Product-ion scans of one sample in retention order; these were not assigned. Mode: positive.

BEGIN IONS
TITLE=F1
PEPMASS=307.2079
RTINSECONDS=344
248.186 3
247.183 16
183.122 11
182.120 100
165.093 2
164.109 18
136.113 5
126.093 6
123.102 9
122.099 73
109.090 3
108.082 4
107.075 2
105.071 3
END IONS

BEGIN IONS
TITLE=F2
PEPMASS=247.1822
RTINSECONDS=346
204.107 13
194.042 12
182.050 100
169.056 11
165.035 15
154.035 12
146.095 13
138.031 13
137.101 12
134.045 13
122.099 18
121.111 12
111.048 12
107.085 11
END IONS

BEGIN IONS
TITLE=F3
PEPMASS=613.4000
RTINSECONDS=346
329.184 7
308.205 13
307.204 80
305.186 6
304.174 7
303.172 11
247.182 22
183.122 16
182.118 100
181.106 22
180.103 56
168.103 6
164.108 9
122.095 10
END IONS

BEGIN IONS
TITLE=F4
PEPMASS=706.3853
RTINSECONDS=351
706.387 100
704.330 14
581.302 14
470.267 13
456.235 14
431.187 14
307.200 19
301.155 17
293.193 13
257.130 18
180.102 63
168.105 24
155.073 15
138.096 14
END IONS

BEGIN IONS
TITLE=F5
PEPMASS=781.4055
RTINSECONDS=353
587.337 15
586.334 40
585.330 84
490.229 21
489.227 38
456.250 27
415.188 12
331.167 11
319.201 11
294.156 23
293.151 100
194.117 23
180.104 24
155.070 18
END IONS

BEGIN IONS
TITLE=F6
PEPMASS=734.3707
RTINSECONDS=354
734.368 75
597.310 15
596.303 22
472.220 22
471.216 100
453.208 9
442.242 16
430.241 11
329.181 11
180.104 32
168.106 17
150.091 8
133.064 10
121.066 8
END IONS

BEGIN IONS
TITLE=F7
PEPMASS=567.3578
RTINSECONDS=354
565.365 44
550.350 22
549.343 41
425.272 39
424.259 100
423.256 41
422.242 53
400.218 35
355.210 22
315.170 47
300.185 69
299.178 34
180.103 73
166.087 30
END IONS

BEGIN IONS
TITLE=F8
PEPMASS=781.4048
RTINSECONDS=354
707.372 31
586.331 45
585.328 97
490.236 30
489.231 51
475.260 20
416.196 18
305.188 20
293.155 100
194.119 48
180.104 87
168.104 35
155.071 31
130.084 25
END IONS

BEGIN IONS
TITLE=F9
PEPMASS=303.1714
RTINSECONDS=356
181.107 16
180.103 100
169.057 10
164.072 39
162.096 11
145.104 10
138.091 24
136.076 30
124.080 9
122.059 9
121.091 17
120.081 19
110.062 11
95.090 9
END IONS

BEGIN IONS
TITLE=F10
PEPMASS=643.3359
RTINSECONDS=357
518.256 40
500.242 35
484.254 18
482.225 30
335.195 19
329.185 20
319.167 18
305.192 28
303.170 44
206.081 23
180.103 100
168.102 17
166.088 19
151.039 18
END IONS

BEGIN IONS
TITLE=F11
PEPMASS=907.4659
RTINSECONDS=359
864.473 53
863.476 81
574.311 24
573.312 64
547.299 38
449.231 28
448.226 46
441.261 42
440.253 100
428.255 29
316.172 25
315.172 84
180.103 38
155.071 23
END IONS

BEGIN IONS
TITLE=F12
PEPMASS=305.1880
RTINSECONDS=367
182.118 26
181.104 11
180.103 100
165.076 6
164.106 6
164.071 34
162.091 8
138.091 19
136.111 5
136.077 20
126.091 9
122.096 18
121.088 10
120.081 12
END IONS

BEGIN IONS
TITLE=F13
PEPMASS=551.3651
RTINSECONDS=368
551.365 45
428.284 4
427.282 29
426.280 100
302.197 13
301.194 62
300.185 13
299.177 5
180.102 2
166.087 3
126.092 3
122.097 2
END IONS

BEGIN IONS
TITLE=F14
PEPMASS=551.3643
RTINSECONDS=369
551.363 47
549.348 4
428.283 4
427.281 25
426.278 100
425.268 4
424.261 2
302.196 12
301.193 67
300.185 22
299.176 8
180.102 3
126.093 3
122.097 2
END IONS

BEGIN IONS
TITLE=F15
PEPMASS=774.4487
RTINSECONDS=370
774.449 100
651.361 6
650.365 24
649.364 62
484.275 5
483.270 8
482.267 21
471.276 4
470.266 11
359.186 4
358.186 20
357.183 77
345.184 8
180.103 20
END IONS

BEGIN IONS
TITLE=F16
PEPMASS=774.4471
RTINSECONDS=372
774.448 100
651.369 11
650.364 31
649.358 51
482.270 20
471.273 13
358.186 28
357.182 78
343.176 13
306.178 11
181.105 12
180.102 61
168.103 13
155.071 25
END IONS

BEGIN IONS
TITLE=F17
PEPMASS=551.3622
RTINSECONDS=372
551.363 50
549.348 22
428.283 5
427.281 30
426.277 93
425.268 17
424.260 10
302.195 13
301.191 75
300.185 100
299.177 46
227.154 3
180.101 5
126.092 6
END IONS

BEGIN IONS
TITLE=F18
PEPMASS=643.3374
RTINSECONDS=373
643.336 44
518.253 22
500.236 44
432.216 30
306.122 18
303.170 34
293.187 34
291.171 37
275.175 40
273.156 14
210.111 23
180.102 100
168.103 33
150.092 25
END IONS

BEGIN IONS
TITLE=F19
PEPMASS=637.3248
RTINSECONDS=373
443.221 14
347.163 35
347.108 10
345.182 9
344.169 17
343.169 25
331.165 13
303.173 40
293.189 9
291.173 11
285.117 9
181.106 22
180.103 100
168.102 12
END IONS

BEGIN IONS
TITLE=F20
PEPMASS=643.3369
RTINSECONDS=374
643.336 29
518.259 16
500.239 19
433.210 17
432.214 16
331.168 34
305.190 26
303.171 25
293.186 24
291.172 20
275.174 33
180.102 100
168.102 31
150.092 18
END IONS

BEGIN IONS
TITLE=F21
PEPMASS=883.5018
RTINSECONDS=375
883.504 100
881.488 74
760.430 20
593.335 29
592.320 27
591.323 56
590.315 28
589.308 67
545.358 18
468.250 25
466.236 19
464.221 27
343.167 44
180.102 49
END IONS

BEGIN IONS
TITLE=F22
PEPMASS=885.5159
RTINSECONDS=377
885.518 100
883.503 65
761.435 15
760.436 39
758.418 21
594.338 13
593.339 44
592.328 19
591.322 38
468.253 42
466.237 21
344.174 11
343.169 41
180.103 34
END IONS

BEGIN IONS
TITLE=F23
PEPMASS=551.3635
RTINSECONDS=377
551.364 38
549.354 18
427.282 23
426.279 100
425.271 17
424.264 9
302.195 13
301.192 63
300.185 91
299.178 41
271.100 6
228.104 10
180.103 11
126.091 6
END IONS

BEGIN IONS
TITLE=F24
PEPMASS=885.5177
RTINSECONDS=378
885.518 100
883.506 44
761.437 17
760.438 45
758.419 12
594.340 13
593.339 40
591.324 39
469.257 20
468.254 56
466.234 15
344.173 17
343.169 47
180.103 28
END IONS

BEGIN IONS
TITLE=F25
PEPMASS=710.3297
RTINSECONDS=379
465.157 15
464.155 43
419.142 25
418.145 48
405.223 14
404.221 39
287.140 21
259.182 34
212.076 18
209.091 25
181.107 12
180.103 100
168.102 14
136.112 32
END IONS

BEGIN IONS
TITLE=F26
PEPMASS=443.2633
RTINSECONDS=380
344.173 38
343.168 94
320.182 13
319.176 26
318.173 100
283.141 13
258.153 35
180.103 52
169.100 14
168.104 42
164.075 14
126.093 41
122.097 58
108.081 14
END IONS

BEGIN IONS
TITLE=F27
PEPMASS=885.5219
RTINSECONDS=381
885.522 100
883.503 8
761.439 12
760.432 24
594.340 18
593.340 50
581.340 12
469.260 19
468.255 56
466.238 6
456.254 11
344.172 6
343.169 19
180.104 14
END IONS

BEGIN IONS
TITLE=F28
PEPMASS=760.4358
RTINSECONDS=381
760.436 26
635.349 3
470.262 3
469.257 11
468.254 31
457.259 2
456.254 5
345.172 3
344.171 23
343.169 100
180.103 4
155.070 2
END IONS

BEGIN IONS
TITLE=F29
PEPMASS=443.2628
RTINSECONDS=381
344.172 12
343.168 71
319.172 15
318.172 100
293.189 11
283.145 12
258.153 16
180.105 56
168.103 47
152.072 14
150.093 13
126.094 48
122.097 50
108.081 15
END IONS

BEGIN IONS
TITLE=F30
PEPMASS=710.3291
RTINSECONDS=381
708.372 23
585.310 40
464.149 18
460.226 21
456.259 23
420.142 21
419.146 30
418.147 43
401.124 18
383.118 18
343.169 23
287.141 24
180.102 100
168.104 27
END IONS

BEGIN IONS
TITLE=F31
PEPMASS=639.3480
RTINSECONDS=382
471.273 2
470.270 8
348.167 8
347.165 37
345.185 3
305.189 3
181.107 11
180.105 100
168.067 6
END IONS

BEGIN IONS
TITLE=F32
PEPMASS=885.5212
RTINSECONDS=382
885.521 100
883.507 11
761.435 13
760.433 35
594.341 18
593.340 56
591.323 8
581.335 11
469.258 20
468.255 58
456.255 12
344.173 6
343.168 37
180.104 14
END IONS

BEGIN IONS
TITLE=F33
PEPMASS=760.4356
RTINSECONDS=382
760.435 27
636.342 3
472.264 3
469.257 11
468.255 31
466.235 3
456.255 5
347.171 2
345.173 3
344.172 24
343.169 100
305.185 3
180.103 12
155.070 2
END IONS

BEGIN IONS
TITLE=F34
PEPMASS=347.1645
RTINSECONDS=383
301.199 16
300.198 100
282.185 12
258.154 15
257.145 33
254.198 12
244.136 13
240.141 14
230.118 18
206.117 14
201.109 15
180.104 42
172.080 15
168.066 13
END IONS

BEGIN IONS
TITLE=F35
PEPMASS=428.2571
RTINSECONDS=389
426.295 20
303.166 21
273.220 17
259.183 26
255.210 34
180.103 30
168.104 25
166.088 16
161.131 23
145.099 17
140.106 15
136.112 100
124.079 21
121.088 18
END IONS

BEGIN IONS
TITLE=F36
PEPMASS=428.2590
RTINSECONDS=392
304.173 4
303.172 21
285.159 4
273.222 6
260.181 4
259.182 25
255.214 3
168.101 4
161.132 4
150.056 6
137.117 9
136.113 100
124.076 11
121.089 4
END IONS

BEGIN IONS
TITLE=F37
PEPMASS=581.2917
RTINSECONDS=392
579.354 11
293.190 13
290.112 8
289.110 60
272.101 18
271.098 100
181.106 9
180.103 45
168.101 35
166.085 9
152.043 10
151.040 67
139.042 8
133.065 31
END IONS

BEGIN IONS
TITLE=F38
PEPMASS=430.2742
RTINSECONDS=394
414.341 14
412.319 7
304.172 6
303.173 26
273.227 8
260.183 10
259.182 23
180.103 9
168.106 10
161.135 9
150.054 5
137.117 8
136.113 100
124.076 12
END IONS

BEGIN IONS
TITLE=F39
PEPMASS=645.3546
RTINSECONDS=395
642.391 5
567.309 4
524.159 6
432.225 5
359.080 5
342.215 7
310.127 5
305.192 12
303.174 12
212.109 5
181.108 13
180.103 100
168.104 10
126.090 4
END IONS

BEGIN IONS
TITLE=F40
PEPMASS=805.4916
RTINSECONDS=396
514.315 25
513.311 89
502.315 5
501.313 14
388.226 17
306.190 10
305.188 41
293.189 6
209.130 26
192.103 5
181.106 11
180.103 100
165.139 7
148.113 23
END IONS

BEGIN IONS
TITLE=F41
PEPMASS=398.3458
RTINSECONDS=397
398.344 100
396.220 2
272.130 2
215.149 3
201.124 2
180.104 16
178.086 5
168.103 9
162.091 2
150.093 3
149.060 3
121.098 3
111.080 2
108.081 3
END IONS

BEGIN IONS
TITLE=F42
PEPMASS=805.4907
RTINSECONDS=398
514.311 21
513.310 72
502.313 5
501.313 13
388.225 17
306.191 9
305.187 49
293.189 6
209.129 36
192.103 7
181.106 14
180.103 100
165.140 6
148.113 30
END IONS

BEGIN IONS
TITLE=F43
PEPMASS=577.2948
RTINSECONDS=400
575.308 46
492.207 40
474.196 30
370.174 30
361.109 68
352.158 44
213.092 33
211.071 41
192.102 57
180.102 100
168.101 38
166.087 33
136.039 53
126.093 29
END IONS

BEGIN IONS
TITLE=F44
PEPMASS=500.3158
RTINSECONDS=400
409.055 19
393.146 18
327.226 18
312.177 18
233.117 23
180.104 51
168.103 17
160.075 18
142.027 100
141.070 20
135.118 17
134.099 17
120.081 17
109.106 19
END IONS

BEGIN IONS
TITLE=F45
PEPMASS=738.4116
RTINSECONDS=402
436.237 3
435.236 9
434.233 29
309.206 3
309.146 5
305.187 8
293.193 5
182.106 4
181.106 15
180.103 100
168.105 3
138.092 3
126.091 3
120.085 3
END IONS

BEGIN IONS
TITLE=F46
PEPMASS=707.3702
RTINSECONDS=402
707.368 87
595.354 34
583.288 33
582.282 36
470.262 18
456.248 17
439.194 29
418.177 21
402.184 23
379.160 18
343.160 18
213.120 18
180.102 100
168.104 36
END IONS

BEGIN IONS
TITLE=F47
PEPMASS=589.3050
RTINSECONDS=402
587.278 14
466.150 14
465.142 14
464.134 33
301.152 45
299.175 21
299.055 15
297.125 13
180.103 100
168.100 21
168.047 12
166.087 13
155.074 13
126.095 17
END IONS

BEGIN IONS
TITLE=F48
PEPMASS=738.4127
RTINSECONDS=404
595.319 5
470.269 8
463.190 5
435.238 10
434.233 28
324.138 6
305.188 11
293.185 9
234.098 5
181.107 14
180.104 100
168.101 8
155.071 5
126.093 8
END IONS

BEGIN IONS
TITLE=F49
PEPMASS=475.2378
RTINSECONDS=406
473.328 28
351.157 36
350.210 6
350.153 100
290.130 6
273.222 7
180.103 17
179.096 9
173.134 6
168.102 6
149.095 10
133.103 6
119.087 7
108.083 6
END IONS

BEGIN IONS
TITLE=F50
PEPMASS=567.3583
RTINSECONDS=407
565.373 10
337.112 4
305.187 5
275.178 6
257.160 4
215.184 4
181.105 20
180.103 100
168.100 5
165.092 4
150.054 4
136.084 5
134.099 4
126.093 7
END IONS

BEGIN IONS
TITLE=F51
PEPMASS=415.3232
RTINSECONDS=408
288.131 82
287.207 31
253.198 48
243.125 28
242.124 79
230.121 100
224.112 47
216.107 48
213.168 32
184.117 35
173.136 30
159.115 38
145.100 34
137.059 35
END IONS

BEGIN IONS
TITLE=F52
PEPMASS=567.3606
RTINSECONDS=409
567.364 5
565.375 4
550.398 4
532.391 7
442.211 4
428.309 5
305.191 8
277.152 8
257.097 4
181.106 18
180.103 100
168.102 11
126.092 6
121.099 5
END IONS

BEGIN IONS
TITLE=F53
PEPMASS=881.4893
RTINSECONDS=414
881.489 25
756.406 8
754.388 13
591.318 7
590.310 23
589.310 59
466.232 7
465.227 25
464.225 100
301.158 7
199.105 5
180.104 14
168.105 6
155.070 7
END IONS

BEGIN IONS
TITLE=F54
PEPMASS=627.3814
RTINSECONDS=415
336.201 7
335.198 34
305.187 8
293.194 8
213.139 6
211.116 9
210.115 100
193.107 9
192.104 59
180.104 31
168.103 8
155.070 6
150.092 13
126.095 6
END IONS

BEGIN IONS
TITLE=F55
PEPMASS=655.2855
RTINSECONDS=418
655.287 100
653.416 3
596.259 4
345.167 3
337.158 3
335.196 3
293.187 3
238.113 4
236.134 4
206.087 3
190.132 3
181.106 3
180.103 14
168.104 5
END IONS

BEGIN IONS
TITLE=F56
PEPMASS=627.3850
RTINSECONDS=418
336.204 7
335.199 28
275.184 4
211.118 15
210.156 2
210.115 100
194.113 2
193.108 10
192.104 61
180.104 8
168.103 3
150.094 9
126.093 4
122.098 2
END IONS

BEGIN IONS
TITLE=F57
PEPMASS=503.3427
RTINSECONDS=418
381.276 16
380.271 9
293.180 8
273.228 9
257.195 10
256.196 69
255.189 100
241.176 15
180.104 16
168.105 11
157.104 9
149.096 11
145.104 11
123.117 13
END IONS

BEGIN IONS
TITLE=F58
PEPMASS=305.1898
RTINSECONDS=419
250.185 14
241.110 13
203.145 13
190.085 18
186.102 14
180.104 100
179.132 14
166.084 30
162.106 15
161.137 13
155.096 16
138.092 17
122.109 13
116.137 13
END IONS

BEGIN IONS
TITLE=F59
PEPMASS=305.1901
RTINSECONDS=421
263.145 7
224.068 7
206.238 7
181.109 18
180.104 100
163.098 7
149.098 7
138.093 18
136.112 8
134.098 8
122.096 10
121.092 13
120.082 23
110.075 7
END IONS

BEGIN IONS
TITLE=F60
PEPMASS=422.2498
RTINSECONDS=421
294.191 2
293.190 11
275.179 3
181.107 3
180.104 32
169.107 5
168.104 48
150.093 5
131.070 10
130.067 100
108.083 6
END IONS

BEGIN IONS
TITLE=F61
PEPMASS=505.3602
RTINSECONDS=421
505.359 36
503.312 8
382.289 10
381.281 41
380.276 18
366.261 9
257.202 20
256.196 100
255.188 85
241.174 19
185.129 7
177.166 7
151.117 7
135.118 7
END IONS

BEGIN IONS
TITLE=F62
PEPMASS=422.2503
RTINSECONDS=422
293.190 7
275.178 3
181.107 4
180.104 27
169.107 4
168.104 37
150.093 4
131.070 9
130.067 100
126.094 2
108.082 6
END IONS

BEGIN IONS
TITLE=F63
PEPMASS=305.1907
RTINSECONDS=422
237.166 6
224.105 6
197.096 7
181.110 18
180.104 100
162.097 8
139.101 13
138.093 29
135.107 9
134.100 7
129.077 7
121.088 9
120.084 8
108.086 9
END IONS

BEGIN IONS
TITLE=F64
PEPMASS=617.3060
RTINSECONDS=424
311.143 4
302.166 8
301.158 23
291.174 5
283.149 19
274.163 4
273.163 21
241.134 6
180.103 8
166.088 48
155.071 4
150.093 6
149.082 12
148.078 100
END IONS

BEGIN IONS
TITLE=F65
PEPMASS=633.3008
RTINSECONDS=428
464.226 76
462.210 20
446.214 81
431.183 17
347.168 17
311.144 43
303.174 23
300.145 20
299.143 36
286.163 30
285.164 100
281.127 23
180.103 65
166.090 30
END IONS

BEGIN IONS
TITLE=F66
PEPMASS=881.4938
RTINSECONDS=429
881.498 24
592.323 4
591.307 7
590.315 20
589.309 64
589.241 6
466.234 8
465.228 36
464.224 100
347.164 10
297.125 4
255.151 4
180.105 14
155.075 5
END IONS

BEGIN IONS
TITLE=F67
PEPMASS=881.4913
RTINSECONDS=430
881.495 34
591.316 7
590.314 24
589.310 72
466.233 5
465.227 43
464.316 7
464.225 100
370.216 6
305.196 9
297.126 9
180.104 11
168.102 5
129.106 5
END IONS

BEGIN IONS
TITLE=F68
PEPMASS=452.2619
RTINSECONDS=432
293.190 3
180.104 11
175.117 2
169.109 3
168.104 11
161.135 3
161.080 13
160.078 100
132.083 6
130.067 11
121.101 2
108.084 2
END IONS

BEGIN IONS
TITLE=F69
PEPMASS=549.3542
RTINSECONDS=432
547.368 26
424.267 6
423.258 7
422.254 10
300.189 10
299.181 7
258.170 12
257.170 51
255.151 7
194.117 6
181.106 11
180.104 100
168.101 9
134.099 10
END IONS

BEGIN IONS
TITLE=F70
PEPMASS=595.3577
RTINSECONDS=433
595.358 32
593.348 10
471.282 16
470.272 51
346.191 7
345.186 36
305.190 12
303.175 12
301.165 7
299.179 7
257.165 7
181.108 20
180.104 100
168.105 12
END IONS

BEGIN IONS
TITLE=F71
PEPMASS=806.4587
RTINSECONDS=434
515.305 16
514.300 57
389.212 11
389.172 8
388.209 7
305.189 23
293.189 8
222.074 8
211.117 6
210.117 9
181.108 13
180.104 100
168.103 6
155.073 10
END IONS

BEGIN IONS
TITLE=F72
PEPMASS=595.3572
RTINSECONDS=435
595.361 20
471.272 11
470.271 30
424.266 7
347.162 7
345.183 20
305.192 9
303.172 9
301.160 14
299.183 7
181.107 11
180.104 100
136.116 6
126.094 8
END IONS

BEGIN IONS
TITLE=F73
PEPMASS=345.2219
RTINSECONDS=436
345.222 40
286.204 28
285.201 100
284.204 32
219.079 22
206.069 30
187.091 16
184.079 20
173.069 14
170.062 16
162.057 16
161.075 23
147.057 26
146.062 35
END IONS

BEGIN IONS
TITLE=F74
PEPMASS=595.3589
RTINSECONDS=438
595.357 4
470.274 7
427.283 4
426.281 13
345.186 4
305.189 5
304.178 5
303.175 29
301.193 4
301.160 4
299.179 5
181.107 11
180.105 100
136.114 17
END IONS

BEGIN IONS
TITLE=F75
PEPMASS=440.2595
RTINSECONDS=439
316.178 20
315.175 100
299.163 7
297.168 7
288.182 10
287.179 90
269.170 31
255.151 6
227.159 18
168.104 10
152.072 20
137.116 6
136.114 34
120.081 6
END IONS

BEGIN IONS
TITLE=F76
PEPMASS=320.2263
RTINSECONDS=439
320.227 100
227.150 6
194.118 7
175.088 6
162.088 8
149.068 6
134.100 7
129.072 9
127.101 6
123.047 36
121.104 10
110.063 6
108.081 7
105.076 9
END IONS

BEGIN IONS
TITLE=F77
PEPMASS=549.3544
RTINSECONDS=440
424.267 3
305.190 3
300.186 4
299.184 3
258.170 11
257.169 42
182.110 2
181.108 14
180.105 100
150.094 3
135.102 5
134.098 22
132.082 4
124.078 2
END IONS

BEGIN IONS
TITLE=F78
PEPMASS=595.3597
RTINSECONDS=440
595.353 7
471.278 3
470.274 10
426.283 11
345.184 6
305.188 5
304.180 6
303.174 28
301.200 3
301.162 3
181.108 13
180.105 100
136.114 12
126.094 4
END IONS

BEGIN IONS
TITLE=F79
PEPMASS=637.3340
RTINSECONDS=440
347.153 3
346.153 22
345.150 100
315.169 4
305.181 2
180.104 25
168.105 3
END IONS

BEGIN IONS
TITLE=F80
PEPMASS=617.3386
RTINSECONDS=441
617.339 47
329.102 100
327.173 37
326.166 20
325.156 77
315.172 43
313.156 87
294.191 26
293.190 23
202.086 75
198.060 28
180.104 78
168.104 55
148.075 19
END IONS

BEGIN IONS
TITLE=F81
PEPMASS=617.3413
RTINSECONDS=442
617.340 41
492.257 12
329.100 49
327.168 17
326.156 11
325.156 60
316.172 12
315.172 37
314.158 20
313.157 100
202.087 61
180.104 19
168.103 12
148.077 11
END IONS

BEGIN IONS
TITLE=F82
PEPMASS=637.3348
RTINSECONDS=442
348.156 2
347.151 3
346.152 17
345.200 6
345.151 100
333.143 2
305.191 3
293.180 2
181.109 5
180.104 24
168.104 2
166.086 2
END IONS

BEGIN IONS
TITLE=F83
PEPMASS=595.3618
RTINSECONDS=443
471.277 2
470.274 6
345.187 4
305.190 3
304.179 5
303.176 22
181.109 11
180.106 100
124.078 4
END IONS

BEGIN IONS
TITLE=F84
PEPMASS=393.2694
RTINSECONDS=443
393.269 46
355.270 48
337.259 22
328.277 31
327.275 71
309.263 32
216.186 24
215.184 100
213.168 25
201.168 33
161.135 27
159.119 24
147.119 38
145.105 23
END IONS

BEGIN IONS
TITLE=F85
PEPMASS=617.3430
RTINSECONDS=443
617.341 31
329.099 7
327.176 16
326.163 10
325.157 44
316.177 6
315.173 50
314.161 23
313.158 100
203.091 8
202.087 74
188.075 5
180.106 7
148.077 11
END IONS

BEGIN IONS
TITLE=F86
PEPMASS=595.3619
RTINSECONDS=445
471.277 2
470.274 6
345.188 3
305.190 3
304.179 5
303.177 24
181.108 10
180.106 100
124.078 3
END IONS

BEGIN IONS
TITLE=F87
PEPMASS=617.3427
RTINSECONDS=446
617.341 23
328.175 6
327.174 39
326.164 8
325.157 27
316.177 15
315.173 100
314.161 16
313.158 46
203.090 11
202.087 78
180.104 10
148.076 11
146.059 3
END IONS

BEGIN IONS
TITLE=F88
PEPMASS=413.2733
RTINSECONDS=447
413.273 100
411.249 13
272.166 13
241.198 12
217.128 14
215.191 14
183.118 15
180.102 18
161.136 32
150.059 17
135.121 20
135.080 14
133.105 13
105.074 13
END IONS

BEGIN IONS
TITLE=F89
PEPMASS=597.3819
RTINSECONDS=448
306.194 6
305.193 27
303.176 6
182.111 4
181.109 50
180.109 100
138.094 3
126.094 8
END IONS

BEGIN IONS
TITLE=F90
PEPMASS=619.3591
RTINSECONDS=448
619.359 18
367.161 3
328.176 7
327.174 32
317.178 3
316.177 22
315.174 100
313.158 3
283.183 4
203.090 9
202.088 66
181.108 3
180.105 18
148.076 15
END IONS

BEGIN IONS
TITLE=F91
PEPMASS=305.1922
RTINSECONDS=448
287.245 9
245.090 9
182.113 9
181.128 18
181.109 15
180.105 100
162.096 9
136.138 9
133.115 9
121.096 15
120.084 20
119.089 9
107.046 10
98.105 11
END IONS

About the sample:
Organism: Homo sapiens
MS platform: maXis
Study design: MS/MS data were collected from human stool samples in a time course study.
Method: maXis instrument, MS/MS
Material: stool
Data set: Human Stool Study from Human Stool
Accession: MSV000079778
